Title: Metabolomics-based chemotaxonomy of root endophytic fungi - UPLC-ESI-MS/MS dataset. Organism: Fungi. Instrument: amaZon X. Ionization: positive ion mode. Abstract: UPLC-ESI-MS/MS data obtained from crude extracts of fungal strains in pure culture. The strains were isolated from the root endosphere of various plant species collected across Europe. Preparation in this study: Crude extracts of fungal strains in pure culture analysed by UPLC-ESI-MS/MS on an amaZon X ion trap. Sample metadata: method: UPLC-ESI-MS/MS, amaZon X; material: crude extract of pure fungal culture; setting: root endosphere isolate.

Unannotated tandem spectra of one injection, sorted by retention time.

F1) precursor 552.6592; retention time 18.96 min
ms2:
  - [359.8841, 8]
  - [361.8922, 100]
  - [362.8205, 12]
  - [471.5477, 8]
  - [472.2406, 6]
  - [472.7685, 8]
  - [473.5595, 10]
  - [474.2370, 7]
  - [475.0954, 11]
  - [475.8126, 6]
  - [490.4279, 7]
  - [491.0845, 17]
  - [491.5551, 11]
  - [492.1312, 7]
  - [492.6601, 18]
  - [493.0490, 5]
  - [493.5858, 10]
  - [494.3408, 6]
  - [495.4479, 6]
  - [496.3229, 7]
  - [497.4743, 5]
  - [498.5835, 6]
  - [510.8060, 6]
  - [521.8550, 5]
  - [523.4538, 16]
  - [523.7039, 10]
  - [524.0497, 9]
  - [552.6534, 21]

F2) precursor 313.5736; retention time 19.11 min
ms2:
  - [104.0099, 34]
  - [122.1099, 58]
  - [139.1469, 66]
  - [145.1783, 43]
  - [147.0215, 40]
  - [149.1086, 38]
  - [159.0104, 49]
  - [161.0841, 37]
  - [165.0839, 47]
  - [205.1157, 47]
  - [217.2094, 80]
  - [237.1781, 44]
  - [239.2151, 95]
  - [240.8971, 100]
  - [247.1780, 90]
  - [252.0237, 31]
  - [253.9285, 34]
  - [255.2402, 59]
  - [256.2406, 29]
  - [257.0701, 52]
  - [267.0531, 54]
  - [273.7724, 29]
  - [277.2843, 65]
  - [278.3061, 24]
  - [279.1777, 30]
  - [295.2701, 36]
  - [296.1813, 73]
  - [296.3140, 59]

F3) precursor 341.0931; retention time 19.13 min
ms2:
  - [109.1293, 33]
  - [110.1465, 14]
  - [121.0844, 28]
  - [123.0418, 29]
  - [124.1149, 9]
  - [136.0526, 10]
  - [151.1396, 28]
  - [163.1472, 23]
  - [170.0531, 25]
  - [172.9260, 6]
  - [180.8333, 6]
  - [193.0221, 18]
  - [224.7406, 20]
  - [229.7410, 10]
  - [231.2093, 32]
  - [243.2089, 11]
  - [247.2094, 16]
  - [265.2699, 7]
  - [266.8657, 8]
  - [267.2418, 18]
  - [285.2198, 100]
  - [286.2092, 11]
  - [294.9590, 9]
  - [303.3029, 10]
  - [320.8655, 22]
  - [321.1281, 10]
  - [322.2079, 6]
  - [330.0516, 7]

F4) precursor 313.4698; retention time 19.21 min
ms2:
  - [103.1097, 8]
  - [109.0836, 36]
  - [111.1473, 18]
  - [119.0790, 5]
  - [123.1577, 44]
  - [137.1031, 22]
  - [149.0206, 14]
  - [156.1153, 29]
  - [159.1153, 43]
  - [167.1780, 96]
  - [185.1153, 89]
  - [201.2396, 11]
  - [215.0842, 50]
  - [221.1842, 46]
  - [226.0802, 5]
  - [253.2093, 52]
  - [253.9259, 19]
  - [257.2945, 100]
  - [258.0837, 17]
  - [259.1774, 31]
  - [265.9902, 23]
  - [268.2389, 14]
  - [277.1480, 58]
  - [284.9601, 32]
  - [285.3362, 42]
  - [293.0530, 62]
  - [294.1682, 87]
  - [295.1530, 41]

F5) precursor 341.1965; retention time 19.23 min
ms2:
  - [109.1165, 75]
  - [111.1467, 45]
  - [117.0334, 61]
  - [135.1091, 22]
  - [136.1780, 24]
  - [151.0532, 100]
  - [169.0844, 38]
  - [178.0558, 13]
  - [186.1156, 57]
  - [188.9277, 30]
  - [190.0784, 9]
  - [195.2408, 19]
  - [213.1833, 95]
  - [221.9901, 23]
  - [233.1158, 24]
  - [238.2079, 15]
  - [245.0841, 23]
  - [247.3046, 35]
  - [265.2094, 30]
  - [266.0938, 1]
  - [268.9912, 56]
  - [283.2990, 60]
  - [285.1966, 23]
  - [296.2090, 31]
  - [309.1772, 12]
  - [314.1783, 24]
  - [321.3584, 99]

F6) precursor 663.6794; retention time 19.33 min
ms2:
  - [427.9282, 3]
  - [433.2747, 2]
  - [471.7092, 2]
  - [474.2106, 4]
  - [495.2161, 13]
  - [496.0206, 3]
  - [522.1161, 3]
  - [522.8036, 2]
  - [534.8027, 1]
  - [551.2614, 47]
  - [552.2510, 40]
  - [553.1975, 14]
  - [553.5468, 2]
  - [572.3970, 1]
  - [572.7825, 2]
  - [607.2883, 100]
  - [608.2457, 51]
  - [608.5946, 1]
  - [608.9620, 1]
  - [609.3767, 10]
  - [644.1780, 3]
  - [647.3744, 3]

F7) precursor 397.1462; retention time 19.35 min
ms2:
  - [145.1006, 18]
  - [159.0810, 19]
  - [176.0219, 11]
  - [215.0901, 11]
  - [217.1310, 17]
  - [227.2335, 21]
  - [229.1316, 12]
  - [231.1154, 12]
  - [253.2891, 12]
  - [255.1291, 13]
  - [256.1832, 18]
  - [257.3248, 19]
  - [285.0217, 10]
  - [295.2351, 36]
  - [297.2269, 16]
  - [299.9598, 11]
  - [309.2408, 14]
  - [313.0480, 18]
  - [313.2830, 16]
  - [314.1782, 15]
  - [327.2102, 21]
  - [328.3344, 13]
  - [350.7332, 19]
  - [352.9590, 18]
  - [369.0842, 12]
  - [379.3206, 96]
  - [380.2767, 100]
  - [385.2719, 15]

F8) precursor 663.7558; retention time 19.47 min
ms2:
  - [440.1471, 1]
  - [476.1781, 1]
  - [493.0846, 1]
  - [495.2458, 13]
  - [495.8363, 2]
  - [496.1225, 2]
  - [496.2603, 1]
  - [497.1840, 2]
  - [511.5216, 1]
  - [550.6158, 3]
  - [551.2330, 51]
  - [551.5406, 1]
  - [552.2628, 24]
  - [553.1433, 4]
  - [553.4222, 1]
  - [563.7404, 1]
  - [607.2990, 100]
  - [607.8267, 3]
  - [608.2961, 31]
  - [608.7708, 2]
  - [609.0595, 2]
  - [609.2993, 4]
  - [609.4251, 2]
  - [623.2724, 1]
  - [644.7405, 1]
  - [647.2607, 2]
  - [649.2408, 2]
  - [654.0843, 1]

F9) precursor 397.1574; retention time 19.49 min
ms2:
  - [177.1469, 19]
  - [211.0774, 19]
  - [215.1782, 21]
  - [227.0531, 13]
  - [229.0784, 26]
  - [239.9659, 13]
  - [253.1177, 26]
  - [255.1168, 26]
  - [267.8986, 14]
  - [268.1843, 18]
  - [271.0697, 32]
  - [282.1906, 18]
  - [285.1470, 13]
  - [295.2406, 20]
  - [306.2371, 18]
  - [320.0086, 39]
  - [325.3047, 14]
  - [326.3039, 19]
  - [338.0952, 46]
  - [339.2448, 22]
  - [350.9766, 16]
  - [364.2414, 39]
  - [377.2033, 15]
  - [378.0804, 23]
  - [379.3788, 100]
  - [379.9725, 34]
  - [381.3658, 15]
  - [387.3656, 16]
